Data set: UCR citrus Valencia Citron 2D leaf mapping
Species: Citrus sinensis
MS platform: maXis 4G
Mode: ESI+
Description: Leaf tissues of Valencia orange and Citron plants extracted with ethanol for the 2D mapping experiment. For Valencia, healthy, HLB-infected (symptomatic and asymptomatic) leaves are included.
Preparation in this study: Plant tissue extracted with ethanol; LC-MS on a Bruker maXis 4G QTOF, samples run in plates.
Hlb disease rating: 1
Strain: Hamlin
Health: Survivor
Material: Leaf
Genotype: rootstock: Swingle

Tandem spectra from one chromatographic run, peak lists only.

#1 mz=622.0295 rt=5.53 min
{"peak_mz": [132.9887,229.9262,254.9315,324.9825,365.1452,393.9585,458.1707,487.7275,535.8435,622.0258], "height": [9,11,9,12,8,8,8,8,12,100]}

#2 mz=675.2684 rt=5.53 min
{"peak_mz": [557.1929,558.2029,573.1879,573.2383,575.2302,633.2597,634.2599,636.2411,657.2424,675.2607], "height": [18,15,16,56,16,94,53,15,16,100]}

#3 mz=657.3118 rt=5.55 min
{"peak_mz": [245.1369,247.1482,267.1204,376.7159,412.8370,413.1756,453.2129,570.8317,620.3204,657.3076], "height": [5,5,3,3,3,24,8,3,3,100]}

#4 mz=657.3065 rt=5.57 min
{"peak_mz": [227.0879,245.1425,337.1065,380.8366,413.1825,453.2080,493.3216,529.7650,654.3423,657.3107], "height": [7,4,4,4,10,6,4,4,4,100]}

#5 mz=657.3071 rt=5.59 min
{"peak_mz": [227.0921,245.1409,267.1210,337.1112,413.1776,414.1882,453.2070,541.1341,645.5968,657.3085], "height": [8,4,3,4,17,5,7,3,3,100]}

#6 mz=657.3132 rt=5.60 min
{"peak_mz": [169.0464,227.0889,245.1388,267.1240,337.1075,413.1815,453.2135,454.2103,619.3168,657.3105], "height": [3,7,5,4,3,14,7,4,3,100]}

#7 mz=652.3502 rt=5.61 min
{"peak_mz": [187.0974,188.1092,227.1236,245.1377,337.1051,413.1739,431.2367,478.8247,617.3176,652.3549], "height": [100,28,35,60,89,30,60,45,84,89]}

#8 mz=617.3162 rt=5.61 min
{"peak_mz": [129.0551,187.0994,207.9599,245.1389,247.9338,337.1063,342.2064,373.1836,413.1837,617.3170], "height": [11,44,13,13,16,14,15,21,14,100]}

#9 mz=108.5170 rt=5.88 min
{"peak_mz": [87.0024,89.5082,96.0072,97.5145,98.5125,99.0184], "height": [6,16,9,11,100,5]}

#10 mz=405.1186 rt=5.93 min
{"peak_mz": [317.0314,332.0545,333.0575,347.0772,357.0596,373.0959,375.0742,376.0822,390.0957,405.1126], "height": [9,17,9,23,21,9,22,21,13,100]}

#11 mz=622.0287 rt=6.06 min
{"peak_mz": [269.9405,365.1424,393.9751,413.9737,437.1917,475.9857,532.3611,540.0047,620.1953,622.0293], "height": [8,9,17,10,10,9,8,9,13,100]}

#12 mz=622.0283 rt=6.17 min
{"peak_mz": [109.0326,243.9362,375.0099,393.9616,402.7421,426.8459,469.9162,540.0098,558.0223,622.0289], "height": [9,8,9,9,9,9,11,11,9,100]}

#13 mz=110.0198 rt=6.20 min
{"peak_mz": [87.0062,96.0101,99.0111,110.0180], "height": [97,100,36,23]}

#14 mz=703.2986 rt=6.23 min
{"peak_mz": [497.1839,498.1892,557.2023,657.2438,658.2549,685.2873,699.3589,700.3626,701.3578,703.3001], "height": [8,5,6,4,7,5,9,30,9,100]}

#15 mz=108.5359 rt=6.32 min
{"peak_mz": [87.0059,95.8782,95.9550,96.0980], "height": [100,26,14,24]}

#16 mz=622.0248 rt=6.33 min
{"peak_mz": [90.9785,292.9260,305.9704,310.9415,393.9686,452.1105,476.8549,511.8261,539.9932,622.0274], "height": [8,10,9,8,12,7,7,7,9,100]}

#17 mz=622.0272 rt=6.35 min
{"peak_mz": [174.9403,270.9238,323.1683,477.9832,510.7496,534.8024,540.0038,540.8541,583.2583,622.0359], "height": [6,6,5,11,7,6,11,7,5,100]}

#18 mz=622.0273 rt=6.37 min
{"peak_mz": [245.9380,246.9207,292.9104,307.9555,331.9503,337.1037,412.7225,540.0053,576.0109,622.0311], "height": [14,10,11,8,10,13,9,29,11,100]}

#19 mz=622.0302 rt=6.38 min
{"peak_mz": [185.9485,313.1490,314.9489,339.0644,393.9794,529.9809,532.7158,542.3127,558.0156,622.0287], "height": [6,11,6,8,10,6,7,6,9,100]}

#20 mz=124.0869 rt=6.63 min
{"peak_mz": [84.9586,107.0569,121.0311,124.0890], "height": [5,10,10,100]}

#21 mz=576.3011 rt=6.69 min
{"peak_mz": [129.0567,170.0925,187.0962,227.1298,373.1973,395.1806,534.0545,559.2698,560.2759,576.2964], "height": [14,22,67,19,20,16,15,61,46,100]}

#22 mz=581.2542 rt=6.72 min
{"peak_mz": [165.1653,226.9562,313.2080,342.1316,396.1752,424.8549,478.8619,532.8470,576.1013,581.2557], "height": [8,8,9,8,12,8,10,8,10,100]}

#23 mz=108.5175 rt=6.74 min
{"peak_mz": [86.0066,87.0013,90.9460,96.0141,98.0154], "height": [67,76,44,100,67]}

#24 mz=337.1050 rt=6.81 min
{"peak_mz": [194.9964,204.9358,217.1121,240.9480,244.9836,266.9103,283.1729,330.9081,335.2144,337.1025], "height": [3,4,3,4,3,3,4,3,2,100]}

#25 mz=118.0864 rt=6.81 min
{"peak_mz": [116.9661,117.0612,117.9365,117.9811,118.0867], "height": [4,4,10,4,100]}

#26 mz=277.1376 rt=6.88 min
{"peak_mz": [113.9648,131.0036,149.0078,156.0354,177.0224,191.0188,213.9210,219.0223,235.0845,277.1363], "height": [11,14,15,33,11,14,32,12,14,100]}

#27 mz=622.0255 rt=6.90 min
{"peak_mz": [187.9451,246.9276,274.9286,291.9439,297.1181,398.8440,413.9797,441.0600,540.9943,622.0267], "height": [7,8,7,7,6,6,15,8,8,100]}

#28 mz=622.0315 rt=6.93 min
{"peak_mz": [197.1099,219.9484,225.9936,245.9407,330.9113,365.0810,393.9675,473.9922,477.9820,622.0225], "height": [9,9,8,9,9,9,11,8,9,100]}

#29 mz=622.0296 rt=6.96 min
{"peak_mz": [104.1068,184.9599,204.9780,245.9361,247.9286,266.9376,331.9515,393.9782,450.8657,622.0255], "height": [13,12,13,13,12,11,15,10,12,100]}

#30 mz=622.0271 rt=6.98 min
{"peak_mz": [198.0959,203.9844,296.9374,337.1086,393.9775,418.8566,540.0066,573.2672,591.3643,622.0322], "height": [8,10,10,19,10,8,15,9,9,100]}

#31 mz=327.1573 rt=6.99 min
{"peak_mz": [211.0734,226.0950,227.0740,255.0652,256.0666,259.0960,271.0971,285.1137,297.0799,297.1083], "height": [32,31,31,41,34,33,74,100,31,41]}

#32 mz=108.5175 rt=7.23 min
{"peak_mz": [77.9964,87.0040,95.0288,96.0059,100.0628,105.0129], "height": [21,93,33,40,23,100]}

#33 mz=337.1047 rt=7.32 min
{"peak_mz": [189.0099,223.1455,242.1588,244.8795,246.0886,290.8275,293.8565,296.0815,317.2708,337.1029], "height": [4,5,5,5,6,7,7,6,8,100]}

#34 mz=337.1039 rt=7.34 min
{"peak_mz": [123.1217,128.9491,135.0052,140.1198,140.9626,264.9181,294.9611,319.2889,337.1070], "height": [5,7,7,9,8,5,5,9,100]}

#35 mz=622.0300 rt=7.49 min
{"peak_mz": [245.9380,250.9055,269.9354,291.9402,366.1355,413.9789,455.9819,491.9908,540.0400,622.0261], "height": [9,7,9,8,8,7,8,8,8,100]}

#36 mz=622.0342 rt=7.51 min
{"peak_mz": [80.9460,89.0498,245.0371,266.8760,277.1790,309.9474,393.9716,455.9892,620.4251,622.0291], "height": [7,8,10,7,8,7,8,10,11,100]}

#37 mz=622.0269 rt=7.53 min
{"peak_mz": [239.9485,287.9521,331.9601,349.9701,363.0102,373.9838,390.1388,488.7581,559.0090,622.0297], "height": [8,7,11,14,8,7,8,7,8,100]}

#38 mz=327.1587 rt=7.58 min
{"peak_mz": [239.0435,239.0691,253.0850,255.0641,271.0917,281.0769,285.1125,286.1233,297.1137,327.1549], "height": [12,26,26,17,29,16,13,13,20,100]}

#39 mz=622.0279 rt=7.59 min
{"peak_mz": [167.0174,183.9706,247.9903,274.9284,287.9517,351.1945,363.2206,413.9685,475.9972,622.0311], "height": [14,15,12,14,11,11,12,16,23,100]}

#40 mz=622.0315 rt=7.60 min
{"peak_mz": [285.9500,295.1859,333.9538,393.9729,515.2830,542.9140,558.0422,602.1860,604.0121,622.0338], "height": [8,11,9,10,8,8,9,9,9,100]}

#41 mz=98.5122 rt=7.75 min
{"peak_mz": [75.5410,87.0034,98.5117], "height": [53,25,100]}

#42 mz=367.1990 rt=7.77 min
{"peak_mz": [98.9844,124.9377,188.9214,250.0511,255.0779,298.1655,315.8961,347.2020,365.1343,367.1968], "height": [39,20,9,9,22,9,9,9,40,100]}

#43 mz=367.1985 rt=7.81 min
{"peak_mz": [89.0615,90.9789,247.0953,255.0695,283.8681,292.9290,297.8713,322.1249,322.9037,367.1987], "height": [6,7,9,22,7,6,6,8,7,100]}

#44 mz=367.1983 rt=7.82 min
{"peak_mz": [80.9761,85.0611,98.9858,116.9975,124.9344,233.8557,255.0747,301.0337,365.1421,367.1951], "height": [10,8,24,9,8,10,22,8,9,100]}

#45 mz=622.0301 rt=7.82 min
{"peak_mz": [127.0272,140.9241,245.9358,295.9364,323.2063,475.9894,519.9979,559.0479,619.3083,622.0286], "height": [9,8,10,8,10,11,10,8,10,100]}

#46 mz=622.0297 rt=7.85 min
{"peak_mz": [242.0171,477.9934,506.9193,531.2571,560.2457,562.9728,586.7172,599.1729,619.2963,622.0281], "height": [9,9,10,10,13,9,9,10,9,100]}

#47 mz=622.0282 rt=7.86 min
{"peak_mz": [188.9764,306.9409,359.8140,407.1360,456.1974,558.0164,564.2672,600.1413,620.3096,622.0270], "height": [8,7,11,7,8,8,7,7,8,100]}

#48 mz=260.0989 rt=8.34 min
{"peak_mz": [183.1728,199.0762,201.1863,205.0477,216.0743,217.0877,229.0448,241.0838,241.8072,260.1015], "height": [51,24,39,82,24,43,100,34,29,39]}

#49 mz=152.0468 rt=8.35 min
{"peak_mz": [110.0691,111.0849,118.9396,152.0457], "height": [9,11,10,100]}

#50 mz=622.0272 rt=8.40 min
{"peak_mz": [337.1055,343.8995,393.9687,434.9629,475.9736,491.9885,568.0030,619.4308,620.4343,622.0300], "height": [13,9,9,8,9,9,8,11,13,100]}

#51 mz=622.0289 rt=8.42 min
{"peak_mz": [125.9924,206.1171,268.9305,287.9441,343.1396,385.7300,529.1730,540.0060,619.4330,622.0259], "height": [16,12,16,12,14,13,16,17,22,100]}

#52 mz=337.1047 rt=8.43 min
{"peak_mz": [88.9323,133.0838,151.0967,182.0612,204.0784,245.9624,263.1580,319.2854,335.2755,337.1039], "height": [6,6,29,7,7,6,5,20,7,100]}

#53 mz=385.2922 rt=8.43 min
{"peak_mz": [141.0970,149.0160,165.0212,224.0750,268.8429,323.1812,338.9765,344.8036,347.4134,385.2940], "height": [16,10,10,8,9,9,8,11,9,100]}

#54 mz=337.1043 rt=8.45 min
{"peak_mz": [151.0783,151.0973,213.2209,297.2191,312.1703,317.3072,319.2816,320.2813,332.2198,337.1043], "height": [7,7,6,6,7,8,27,9,6,100]}

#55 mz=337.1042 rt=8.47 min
{"peak_mz": [163.0141,190.9441,210.8916,272.9081,277.0564,293.9174,319.2799,335.1804,335.3052,337.1042], "height": [9,9,9,9,8,9,15,10,8,100]}

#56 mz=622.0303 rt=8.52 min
{"peak_mz": [80.9475,214.9950,252.9287,373.0331,393.9729,415.9703,513.1794,540.0069,601.0140,622.0297], "height": [10,10,10,9,12,18,9,13,12,100]}

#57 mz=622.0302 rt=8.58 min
{"peak_mz": [246.9247,455.9884,502.1089,538.2357,562.2299,603.5320,605.2413,619.4534,620.4459,622.0307], "height": [16,25,15,12,11,17,16,11,22,100]}

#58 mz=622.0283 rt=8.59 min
{"peak_mz": [288.9316,289.9399,310.9314,329.9564,489.2210,540.0018,545.2200,606.2451,619.4354,622.0313], "height": [13,11,11,11,24,16,18,13,23,100]}

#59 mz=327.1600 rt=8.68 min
{"peak_mz": [188.0586,199.0814,218.9057,225.0887,227.0681,285.1096,285.1290,286.1143,297.1077,298.1142], "height": [54,59,52,62,100,74,66,54,90,72]}

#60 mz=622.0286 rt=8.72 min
{"peak_mz": [183.1184,243.1264,326.2130,351.9603,411.9732,551.0516,560.6947,592.7353,619.4268,622.0253], "height": [7,7,6,11,6,8,7,8,6,100]}
